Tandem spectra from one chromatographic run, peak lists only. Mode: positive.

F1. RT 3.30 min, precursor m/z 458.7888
Dominant, above 70% of base peak: 89.059, 133.085
Major, 30-70%: 177.113, 221.138
Minor, 10-30%: 155.098, 188.103, 199.124, 243.152, 265.164, 450.274

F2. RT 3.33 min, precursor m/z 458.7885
Dominant, above 70% of base peak: 89.059, 133.085
Major, 30-70%: 177.112, 221.138
Minor, 10-30%: 155.100, 199.125, 265.162, 450.280
Trace, below 10%: 144.077, 457.233

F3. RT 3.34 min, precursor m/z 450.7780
Dominant, above 70% of base peak: 89.059, 133.085
Major, 30-70%: 177.112
Minor, 10-30%: 80.053, 102.069, 124.080, 155.101, 199.125, 221.135
Trace, below 10%: 131.068

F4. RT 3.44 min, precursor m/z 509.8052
Dominant, above 70% of base peak: 89.059, 133.084
Major, 30-70%: 177.110
Minor, 10-30%: 87.043, 103.036, 124.080, 199.120, 221.136, 502.811, 503.313

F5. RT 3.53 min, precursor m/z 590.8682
Dominant, above 70% of base peak: 133.086
Major, 30-70%: 89.059, 177.113, 221.138
Minor, 10-30%: 87.043, 124.080, 199.124, 265.164, 589.312, 590.866

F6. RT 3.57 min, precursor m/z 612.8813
Dominant, above 70% of base peak: 133.085
Major, 30-70%: 89.059, 177.112
Minor, 10-30%: 124.080, 199.124, 221.137, 243.153, 265.163, 611.330, 612.883

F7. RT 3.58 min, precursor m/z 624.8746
Dominant, above 70% of base peak: 622.029
Minor, 10-30%: 89.059, 133.086, 623.033
Trace, below 10%: 177.111, 540.007, 612.886, 613.387, 621.393, 621.896

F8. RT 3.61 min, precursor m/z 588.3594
Dominant, above 70% of base peak: 201.110
Major, 30-70%: 588.362
Minor, 10-30%: 89.058, 202.115, 245.138, 265.166, 289.162, 553.317, 571.338
Trace, below 10%: 177.108

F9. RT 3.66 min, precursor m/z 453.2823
Dominant, above 70% of base peak: 89.059, 133.085
Major, 30-70%: 177.112, 221.138
Minor, 10-30%: 80.054, 102.067, 124.081, 155.100, 188.103, 199.122

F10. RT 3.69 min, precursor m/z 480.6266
Dominant, above 70% of base peak: 89.059, 133.085
Major, 30-70%: 177.112
Minor, 10-30%: 102.069, 124.079, 166.089, 210.116, 221.135, 243.153, 265.164

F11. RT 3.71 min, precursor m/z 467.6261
Dominant, above 70% of base peak: 89.059, 133.085, 215.127
Major, 30-70%: 155.098, 177.112, 435.260
Minor, 10-30%: 102.067, 124.078, 146.093, 453.265

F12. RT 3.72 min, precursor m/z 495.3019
Dominant, above 70% of base peak: 89.059, 133.085, 177.111
Major, 30-70%: 210.116, 221.136
Minor, 10-30%: 124.080, 144.077, 155.099, 166.089, 188.101

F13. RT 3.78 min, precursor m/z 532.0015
Dominant, above 70% of base peak: 89.059, 133.085
Major, 30-70%: 177.111
Minor, 10-30%: 87.042, 155.098, 166.089, 221.135, 243.146, 254.140, 300.190

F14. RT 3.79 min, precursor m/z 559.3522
Dominant, above 70% of base peak: 215.127
Minor, 10-30%: 259.154, 523.311, 541.322, 559.351
Trace, below 10%: 89.060, 133.085, 216.129, 303.179, 542.326

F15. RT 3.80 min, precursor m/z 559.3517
Dominant, above 70% of base peak: 215.127
Minor, 10-30%: 216.131, 259.153, 523.309, 541.321, 559.348
Trace, below 10%: 89.060, 133.085, 303.183, 524.313

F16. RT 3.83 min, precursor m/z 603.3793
Dominant, above 70% of base peak: 215.128
Minor, 10-30%: 89.059, 133.084, 216.132, 259.154, 303.178, 567.333, 585.348, 603.379
Trace, below 10%: 586.356

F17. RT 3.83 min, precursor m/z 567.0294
Dominant, above 70% of base peak: 89.058, 133.086, 177.111
Major, 30-70%: 564.304
Minor, 10-30%: 87.044, 124.079, 155.099, 199.126, 221.136, 243.150

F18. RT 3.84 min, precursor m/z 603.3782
Dominant, above 70% of base peak: 215.127
Major, 30-70%: 585.346, 603.377
Minor, 10-30%: 216.130, 259.153, 303.180, 567.337
Trace, below 10%: 197.116, 347.206, 568.341

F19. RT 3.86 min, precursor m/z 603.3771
Dominant, above 70% of base peak: 215.127
Minor, 10-30%: 89.059, 133.084, 216.130, 259.154, 303.181, 347.206, 567.339, 585.350, 603.377

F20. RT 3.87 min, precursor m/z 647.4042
Dominant, above 70% of base peak: 215.127
Major, 30-70%: 647.404
Minor, 10-30%: 89.059, 133.085, 216.130, 259.153, 303.176, 611.367, 629.376
Trace, below 10%: 347.207

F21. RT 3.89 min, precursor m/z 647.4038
Dominant, above 70% of base peak: 215.127
Major, 30-70%: 647.406
Minor, 10-30%: 133.085, 216.129, 259.152, 611.362, 629.375
Trace, below 10%: 89.060, 177.111, 303.179

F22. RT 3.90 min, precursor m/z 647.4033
Dominant, above 70% of base peak: 215.127
Minor, 10-30%: 133.085, 216.129, 259.153, 303.178, 629.374, 647.407
Trace, below 10%: 89.059, 347.208, 611.364

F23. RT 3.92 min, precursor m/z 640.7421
Dominant, above 70% of base peak: 89.058, 133.085, 177.113
Major, 30-70%: 155.098, 188.100, 635.060, 640.740
Minor, 10-30%: 87.045, 215.134, 636.710

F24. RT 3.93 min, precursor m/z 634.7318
Dominant, above 70% of base peak: 89.058, 133.083, 177.112
Major, 30-70%: 102.066
Minor, 10-30%: 124.077, 131.068, 134.089, 213.980, 265.170, 314.871

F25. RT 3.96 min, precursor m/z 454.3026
Dominant, above 70% of base peak: 199.133
Minor, 10-30%: 107.085, 391.234, 454.301
Trace, below 10%: 197.117, 199.092, 200.140, 229.141, 332.152, 437.287

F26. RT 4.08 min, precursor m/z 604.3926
Dominant, above 70% of base peak: 89.059, 199.130
Major, 30-70%: 133.085, 146.094, 177.108
Minor, 10-30%: 168.110, 221.141, 232.128, 243.148, 551.336

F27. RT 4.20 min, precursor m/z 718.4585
Dominant, above 70% of base peak: 199.132
Major, 30-70%: 718.463
Minor, 10-30%: 89.060, 133.085, 200.137
Trace, below 10%: 142.092, 143.069, 271.152, 683.430

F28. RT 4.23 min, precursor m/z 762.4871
Dominant, above 70% of base peak: 199.132
Major, 30-70%: 762.487
Minor, 10-30%: 89.059, 133.086, 200.136
Trace, below 10%: 155.108, 221.142, 596.836, 728.459, 760.474

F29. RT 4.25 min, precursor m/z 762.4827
Dominant, above 70% of base peak: 199.131
Major, 30-70%: 762.483
Minor, 10-30%: 89.061, 90.061, 177.111, 200.134, 243.152
Trace, below 10%: 285.168, 642.954, 727.463

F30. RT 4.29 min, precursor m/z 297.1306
Dominant, above 70% of base peak: 295.150, 297.128
Minor, 10-30%: 117.064, 151.095, 185.026, 235.130, 237.107, 254.152
Trace, below 10%: 153.134, 215.125

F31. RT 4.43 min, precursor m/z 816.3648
Dominant, above 70% of base peak: 429.120
Major, 30-70%: 133.085, 799.341
Minor, 10-30%: 177.113, 193.046, 359.083, 385.092, 430.124, 473.150, 715.456

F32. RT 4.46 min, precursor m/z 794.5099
Dominant, above 70% of base peak: 143.105
Major, 30-70%: 794.504
Minor, 10-30%: 89.058, 133.082, 144.110, 177.111
Trace, below 10%: 277.143, 451.208, 546.047, 792.492

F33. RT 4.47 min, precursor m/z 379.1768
Dominant, above 70% of base peak: 169.121
Major, 30-70%: 83.052, 93.064, 241.144, 344.259
Minor, 10-30%: 79.051, 91.058, 149.013, 301.201, 319.152

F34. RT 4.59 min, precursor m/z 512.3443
Dominant, above 70% of base peak: 169.120
Major, 30-70%: 495.317
Minor, 10-30%: 133.084, 161.129, 170.127, 177.110, 199.123, 213.153, 512.338
Trace, below 10%: 171.130

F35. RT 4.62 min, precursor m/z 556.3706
Dominant, above 70% of base peak: 169.120
Major, 30-70%: 556.371
Minor, 10-30%: 89.059, 133.083
Trace, below 10%: 177.116, 213.166, 431.269, 521.340, 539.333, 553.272

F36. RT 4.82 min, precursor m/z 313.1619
Dominant, above 70% of base peak: 313.160
Minor, 10-30%: 193.120, 237.104, 251.150, 255.129, 306.836, 311.185
Trace, below 10%: 105.068, 137.103, 163.042

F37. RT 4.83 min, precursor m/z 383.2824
Dominant, above 70% of base peak: 171.137
Minor, 10-30%: 172.141, 365.252

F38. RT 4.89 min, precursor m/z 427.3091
Dominant, above 70% of base peak: 171.137
Minor, 10-30%: 172.140, 409.280

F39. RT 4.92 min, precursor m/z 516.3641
Dominant, above 70% of base peak: 171.137
Minor, 10-30%: 172.141, 497.332, 514.358
Trace, below 10%: 133.085, 498.336

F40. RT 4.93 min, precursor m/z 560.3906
Dominant, above 70% of base peak: 171.137
Major, 30-70%: 558.385
Minor, 10-30%: 172.141, 541.357
Trace, below 10%: 89.059, 133.085, 542.361

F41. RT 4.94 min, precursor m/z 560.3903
Dominant, above 70% of base peak: 171.137
Major, 30-70%: 558.385
Minor, 10-30%: 172.140, 541.358
Trace, below 10%: 89.059, 133.085, 542.362

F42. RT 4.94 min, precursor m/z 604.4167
Dominant, above 70% of base peak: 171.137
Major, 30-70%: 602.411
Minor, 10-30%: 172.140, 585.384
Trace, below 10%: 89.059, 133.085, 586.388

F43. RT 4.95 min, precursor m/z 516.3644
Dominant, above 70% of base peak: 171.137
Minor, 10-30%: 172.140, 497.332, 514.358
Trace, below 10%: 89.059, 133.086, 498.334

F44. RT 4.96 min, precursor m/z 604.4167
Dominant, above 70% of base peak: 171.137
Major, 30-70%: 602.411
Minor, 10-30%: 172.141, 585.386
Trace, below 10%: 89.059, 133.085, 586.389

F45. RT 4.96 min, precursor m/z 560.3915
Dominant, above 70% of base peak: 171.137
Major, 30-70%: 558.384
Minor, 10-30%: 172.140, 541.359
Trace, below 10%: 89.059, 133.085, 542.360

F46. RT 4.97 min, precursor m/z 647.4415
Dominant, above 70% of base peak: 171.137
Minor, 10-30%: 629.411, 647.441
Trace, below 10%: 89.059, 133.084, 172.140

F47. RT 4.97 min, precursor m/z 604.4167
Dominant, above 70% of base peak: 171.137
Major, 30-70%: 602.411
Minor, 10-30%: 585.385
Trace, below 10%: 89.060, 133.085, 172.141, 586.387

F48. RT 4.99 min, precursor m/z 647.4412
Dominant, above 70% of base peak: 171.137
Minor, 10-30%: 629.411, 647.440
Trace, below 10%: 89.059, 133.086, 172.141, 630.414

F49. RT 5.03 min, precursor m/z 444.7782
Dominant, above 70% of base peak: 171.137
Minor, 10-30%: 89.058, 172.141
Trace, below 10%: 127.112, 133.084, 177.113

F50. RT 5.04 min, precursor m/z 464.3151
Dominant, above 70% of base peak: 171.137
Minor, 10-30%: 133.084, 172.142, 205.161, 325.198
Trace, below 10%: 177.112, 265.169, 385.227, 391.142, 409.153

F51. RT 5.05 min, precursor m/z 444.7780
Dominant, above 70% of base peak: 171.138
Minor, 10-30%: 89.060, 127.110, 133.085
Trace, below 10%: 172.138

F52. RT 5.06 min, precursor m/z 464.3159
Dominant, above 70% of base peak: 171.137
Minor, 10-30%: 89.058, 127.111, 177.107, 187.149, 205.158, 265.174, 325.194, 391.145, 409.157

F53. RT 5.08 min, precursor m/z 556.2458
Dominant, above 70% of base peak: 171.138, 173.133, 553.259, 556.245
Major, 30-70%: 174.135, 495.223, 554.265
Minor, 10-30%: 199.167, 433.220, 435.191

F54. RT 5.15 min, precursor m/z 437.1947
Dominant, above 70% of base peak: 437.196
Minor, 10-30%: 391.145, 409.162, 412.119, 430.133
Trace, below 10%: 95.087, 101.058, 353.192, 407.158, 410.155

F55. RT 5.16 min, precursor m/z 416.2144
Dominant, above 70% of base peak: 119.084
Minor, 10-30%: 120.088, 135.080
Trace, below 10%: 107.086, 221.150, 341.190, 373.135

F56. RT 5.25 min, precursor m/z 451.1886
Dominant, above 70% of base peak: 405.162
Major, 30-70%: 387.157, 421.128, 423.171, 444.146
Minor, 10-30%: 149.130, 329.191, 370.147, 426.143, 428.171

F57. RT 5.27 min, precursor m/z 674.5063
Dominant, above 70% of base peak: 674.509
Minor, 10-30%: 117.088, 131.068, 175.134, 233.174, 657.478
Trace, below 10%: 358.152, 359.150, 577.385, 671.316

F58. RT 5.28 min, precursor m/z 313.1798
Dominant, above 70% of base peak: 91.052, 313.183
Major, 30-70%: 83.089, 115.053, 129.076, 171.009, 181.111, 185.020, 215.172, 289.150

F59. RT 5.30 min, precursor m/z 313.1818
Dominant, above 70% of base peak: 313.185
Minor, 10-30%: 79.057, 85.100, 91.056, 125.959, 137.138, 159.012, 170.987, 185.025, 199.034

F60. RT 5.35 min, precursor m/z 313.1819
Dominant, above 70% of base peak: 91.053, 313.182
Major, 30-70%: 92.057, 149.061, 171.011
Minor, 10-30%: 85.103, 159.008, 171.146, 199.042, 259.213

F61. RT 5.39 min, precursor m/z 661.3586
Dominant, above 70% of base peak: 335.163
Major, 30-70%: 89.058, 330.211
Minor, 10-30%: 159.124, 349.181, 358.050, 367.184, 658.351, 658.389, 659.398

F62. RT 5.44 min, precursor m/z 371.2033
Dominant, above 70% of base peak: 371.204
Minor, 10-30%: 159.116
Trace, below 10%: 83.063, 160.072, 237.989, 249.181, 305.214, 328.212, 346.173, 347.202

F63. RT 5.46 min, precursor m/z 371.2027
Dominant, above 70% of base peak: 371.205
Trace, below 10%: 91.054, 129.066, 133.083, 163.144, 171.016, 251.170, 261.885, 346.214, 347.660

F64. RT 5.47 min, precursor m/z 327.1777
Dominant, above 70% of base peak: 91.055, 119.083
Major, 30-70%: 116.987, 131.087, 149.126, 177.026, 199.967, 200.177, 287.121, 291.229

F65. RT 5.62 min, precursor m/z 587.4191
Dominant, above 70% of base peak: 199.168
Minor, 10-30%: 200.172, 569.389, 587.420
Trace, below 10%: 89.059, 133.085, 570.395

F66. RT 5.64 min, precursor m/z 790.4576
Dominant, above 70% of base peak: 199.167, 693.478
Minor, 10-30%: 133.086, 694.484, 695.475
Trace, below 10%: 177.110, 200.169, 689.522

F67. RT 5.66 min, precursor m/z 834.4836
Dominant, above 70% of base peak: 737.503
Major, 30-70%: 738.505
Minor, 10-30%: 199.169, 733.546
Trace, below 10%: 89.061, 133.084, 734.554, 739.502

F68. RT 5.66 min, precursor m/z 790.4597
Dominant, above 70% of base peak: 693.477
Minor, 10-30%: 199.168, 694.480
Trace, below 10%: 89.059, 133.086, 227.202, 689.514, 690.533, 695.478, 715.521

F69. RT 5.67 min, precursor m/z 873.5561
Dominant, above 70% of base peak: 776.572, 781.523
Major, 30-70%: 777.577
Minor, 10-30%: 133.085, 213.221, 778.566, 782.539
Trace, below 10%: 177.109, 257.243, 869.498

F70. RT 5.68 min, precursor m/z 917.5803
Dominant, above 70% of base peak: 820.600, 825.557
Minor, 10-30%: 133.085, 821.603, 826.563
Trace, below 10%: 89.058, 177.112, 257.240, 822.607, 825.483

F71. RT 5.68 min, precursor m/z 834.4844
Dominant, above 70% of base peak: 737.505
Major, 30-70%: 738.505
Minor, 10-30%: 733.546, 739.503
Trace, below 10%: 199.168, 732.538, 734.551

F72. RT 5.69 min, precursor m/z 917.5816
Dominant, above 70% of base peak: 825.555
Major, 30-70%: 820.597
Minor, 10-30%: 133.085, 803.578, 804.562, 821.606, 822.609, 826.563
Trace, below 10%: 89.059, 177.111

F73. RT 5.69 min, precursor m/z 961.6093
Dominant, above 70% of base peak: 864.623, 869.583
Major, 30-70%: 865.628, 870.583
Minor, 10-30%: 89.058, 133.087, 177.108, 866.633
Trace, below 10%: 159.117, 847.580

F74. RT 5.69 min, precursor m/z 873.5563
Dominant, above 70% of base peak: 781.530
Major, 30-70%: 776.573
Minor, 10-30%: 89.059, 133.084, 177.112, 777.573, 782.536
Trace, below 10%: 301.273, 778.573, 871.529

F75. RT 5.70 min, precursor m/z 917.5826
Dominant, above 70% of base peak: 820.604, 825.554
Major, 30-70%: 821.605
Minor, 10-30%: 89.058, 133.085, 822.604, 826.557
Trace, below 10%: 169.193, 803.579, 821.547

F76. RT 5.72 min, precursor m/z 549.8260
Dominant, above 70% of base peak: 547.347
Major, 30-70%: 133.085, 177.111, 498.861, 499.371, 501.335, 507.372, 509.846, 510.349, 512.326

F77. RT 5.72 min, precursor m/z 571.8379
Dominant, above 70% of base peak: 89.058, 133.085, 531.858
Major, 30-70%: 177.111, 199.171, 200.173, 495.390, 520.876, 534.340
Minor, 10-30%: 532.369

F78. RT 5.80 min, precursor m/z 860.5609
Dominant, above 70% of base peak: 171.137
Major, 30-70%: 215.126, 781.530, 860.561
Minor, 10-30%: 133.082, 177.111, 776.578, 777.566, 778.571, 782.535

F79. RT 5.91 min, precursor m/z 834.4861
Dominant, above 70% of base peak: 737.503
Major, 30-70%: 738.506
Trace, below 10%: 733.554, 739.506

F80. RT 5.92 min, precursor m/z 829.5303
Dominant, above 70% of base peak: 737.503
Major, 30-70%: 732.548
Minor, 10-30%: 89.060, 133.084, 177.112, 733.550, 738.502
Trace, below 10%: 221.138, 734.553

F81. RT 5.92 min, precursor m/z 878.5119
Dominant, above 70% of base peak: 781.529
Major, 30-70%: 782.532
Minor, 10-30%: 783.533
Trace, below 10%: 133.085, 777.582, 778.586

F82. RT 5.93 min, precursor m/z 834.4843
Dominant, above 70% of base peak: 737.504
Major, 30-70%: 738.507
Minor, 10-30%: 733.553
Trace, below 10%: 734.554, 739.508

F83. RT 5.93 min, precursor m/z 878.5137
Dominant, above 70% of base peak: 781.529
Major, 30-70%: 782.534
Trace, below 10%: 777.575, 783.534

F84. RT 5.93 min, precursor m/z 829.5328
Dominant, above 70% of base peak: 737.502
Major, 30-70%: 732.548
Minor, 10-30%: 133.084, 733.551, 738.507
Trace, below 10%: 89.061, 177.111, 301.273, 715.523, 734.549

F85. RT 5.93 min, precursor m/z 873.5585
Dominant, above 70% of base peak: 776.574, 781.527
Major, 30-70%: 777.577
Minor, 10-30%: 133.086, 177.112, 782.536
Trace, below 10%: 89.058, 213.220, 221.135, 759.548

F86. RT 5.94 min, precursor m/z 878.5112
Dominant, above 70% of base peak: 781.531
Major, 30-70%: 782.533
Trace, below 10%: 777.579, 778.585, 783.533

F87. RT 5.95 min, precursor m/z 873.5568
Dominant, above 70% of base peak: 781.530
Major, 30-70%: 776.574
Minor, 10-30%: 89.058, 133.085, 177.109, 777.581, 778.578, 782.529
Trace, below 10%: 257.245, 759.542

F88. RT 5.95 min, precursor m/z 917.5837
Dominant, above 70% of base peak: 825.555
Major, 30-70%: 820.600, 821.603
Minor, 10-30%: 133.085, 826.563
Trace, below 10%: 177.113, 213.220, 221.139, 803.579, 822.601

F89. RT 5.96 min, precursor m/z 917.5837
Dominant, above 70% of base peak: 825.555
Major, 30-70%: 820.602
Minor, 10-30%: 133.085, 177.111, 803.577, 821.606, 826.556
Trace, below 10%: 89.059, 301.274, 822.608

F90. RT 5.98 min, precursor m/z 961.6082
Dominant, above 70% of base peak: 864.629, 869.585
Minor, 10-30%: 133.085, 177.112, 865.631, 870.583
Trace, below 10%: 89.059, 171.135, 866.637, 944.593

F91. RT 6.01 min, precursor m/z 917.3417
Dominant, above 70% of base peak: 577.135
Major, 30-70%: 578.139, 825.557
Minor, 10-30%: 133.086, 149.024, 820.597
Trace, below 10%: 193.051, 385.093, 512.329, 826.568

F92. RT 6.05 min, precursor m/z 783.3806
Dominant, above 70% of base peak: 781.396, 783.390
Minor, 10-30%: 291.236, 481.287, 601.343, 721.391, 723.364, 779.493, 780.386
Trace, below 10%: 543.289

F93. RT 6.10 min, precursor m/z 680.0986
Dominant, above 70% of base peak: 133.085
Major, 30-70%: 89.058, 177.112, 680.097
Minor, 10-30%: 121.063, 124.079, 221.137, 247.204, 291.234, 678.453

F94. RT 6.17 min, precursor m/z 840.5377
Dominant, above 70% of base peak: 840.538
Trace, below 10%: 89.059, 133.085, 227.200, 228.204, 836.582, 837.504, 837.582, 838.010, 838.500

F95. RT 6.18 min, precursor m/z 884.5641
Dominant, above 70% of base peak: 884.563
Minor, 10-30%: 227.200
Trace, below 10%: 89.059, 133.085, 228.203, 229.205, 880.610, 881.536, 881.612, 882.030

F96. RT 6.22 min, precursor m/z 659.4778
Dominant, above 70% of base peak: 227.200
Minor, 10-30%: 228.203, 659.478
Trace, below 10%: 89.059, 133.085, 641.448

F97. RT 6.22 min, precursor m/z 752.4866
Dominant, above 70% of base peak: 752.487
Trace, below 10%: 89.059, 133.085, 227.199, 228.203, 229.205, 551.306, 748.534, 749.537

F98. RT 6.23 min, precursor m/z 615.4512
Dominant, above 70% of base peak: 227.200
Minor, 10-30%: 228.203, 597.421, 615.451
Trace, below 10%: 89.059, 133.085, 598.424

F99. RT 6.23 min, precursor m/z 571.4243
Dominant, above 70% of base peak: 227.200
Minor, 10-30%: 228.203, 553.394
Trace, below 10%: 89.060, 133.085, 554.396, 571.424

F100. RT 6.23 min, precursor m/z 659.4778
Dominant, above 70% of base peak: 227.200
Minor, 10-30%: 228.203, 659.478
Trace, below 10%: 89.059, 133.085, 641.448

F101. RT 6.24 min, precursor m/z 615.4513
Dominant, above 70% of base peak: 227.200
Minor, 10-30%: 228.203, 597.422, 615.451
Trace, below 10%: 89.059, 133.085, 598.426

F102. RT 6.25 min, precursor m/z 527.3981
Dominant, above 70% of base peak: 227.200
Minor, 10-30%: 228.204, 509.369
Trace, below 10%: 510.372, 527.400

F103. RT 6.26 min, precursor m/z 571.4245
Dominant, above 70% of base peak: 227.200
Minor, 10-30%: 228.203, 553.395, 571.425
Trace, below 10%: 133.086, 554.398

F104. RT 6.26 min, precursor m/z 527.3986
Dominant, above 70% of base peak: 227.200
Minor, 10-30%: 228.203, 509.369
Trace, below 10%: 510.373, 527.398

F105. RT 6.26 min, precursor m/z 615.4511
Dominant, above 70% of base peak: 227.200
Minor, 10-30%: 228.203, 597.421, 615.452
Trace, below 10%: 89.059, 133.085, 598.424

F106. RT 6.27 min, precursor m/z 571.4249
Dominant, above 70% of base peak: 227.200
Minor, 10-30%: 228.203, 553.395
Trace, below 10%: 554.398, 571.424

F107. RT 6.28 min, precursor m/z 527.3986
Dominant, above 70% of base peak: 227.200
Minor, 10-30%: 228.203, 509.369
Trace, below 10%: 510.371, 527.398

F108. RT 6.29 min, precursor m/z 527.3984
Dominant, above 70% of base peak: 227.200
Minor, 10-30%: 228.203, 509.369
Trace, below 10%: 510.372, 527.398

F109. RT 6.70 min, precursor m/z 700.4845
Dominant, above 70% of base peak: 227.201
Major, 30-70%: 700.490
Minor, 10-30%: 87.043, 133.084, 228.204
Trace, below 10%: 177.111, 326.284, 697.377, 698.382

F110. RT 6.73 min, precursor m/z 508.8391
Dominant, above 70% of base peak: 255.231
Minor, 10-30%: 89.059, 256.234
Trace, below 10%: 133.085, 177.112, 500.328, 507.294, 508.842

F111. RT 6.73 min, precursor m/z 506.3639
Dominant, above 70% of base peak: 255.231
Minor, 10-30%: 256.236
Trace, below 10%: 89.059, 133.086, 177.113

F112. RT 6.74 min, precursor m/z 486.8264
Dominant, above 70% of base peak: 255.231
Minor, 10-30%: 133.085, 256.234
Trace, below 10%: 89.059, 177.111, 211.205, 485.308

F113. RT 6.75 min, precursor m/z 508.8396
Dominant, above 70% of base peak: 255.231
Minor, 10-30%: 256.233
Trace, below 10%: 89.059, 133.084, 211.204, 227.199, 500.328, 507.298

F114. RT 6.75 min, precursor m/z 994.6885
Dominant, above 70% of base peak: 255.231
Major, 30-70%: 994.690
Minor, 10-30%: 133.085, 256.234
Trace, below 10%: 89.060

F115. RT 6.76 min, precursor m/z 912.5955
Dominant, above 70% of base peak: 912.596
Minor, 10-30%: 255.232, 256.233, 908.643
Trace, below 10%: 133.083, 257.239, 683.383, 909.443, 909.650, 910.445

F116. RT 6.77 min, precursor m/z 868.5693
Dominant, above 70% of base peak: 868.570
Minor, 10-30%: 255.231
Trace, below 10%: 256.235, 257.238, 639.355, 864.619, 865.617

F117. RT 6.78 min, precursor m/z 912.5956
Dominant, above 70% of base peak: 912.596
Minor, 10-30%: 255.230, 256.233
Trace, below 10%: 89.059, 133.085, 257.237, 683.388, 908.638, 909.446, 909.652

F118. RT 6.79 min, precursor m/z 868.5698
Dominant, above 70% of base peak: 868.570
Trace, below 10%: 89.060, 133.085, 255.231, 256.234, 257.237, 639.358, 864.617, 865.611

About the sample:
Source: Homo sapiens
MS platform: maXis impact HD
Extract: 90% ethanol-water
Method: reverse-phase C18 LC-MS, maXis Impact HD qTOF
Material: stool (fecal swab)
Title: American Gut Phase 1 - Metabolomics
MassIVE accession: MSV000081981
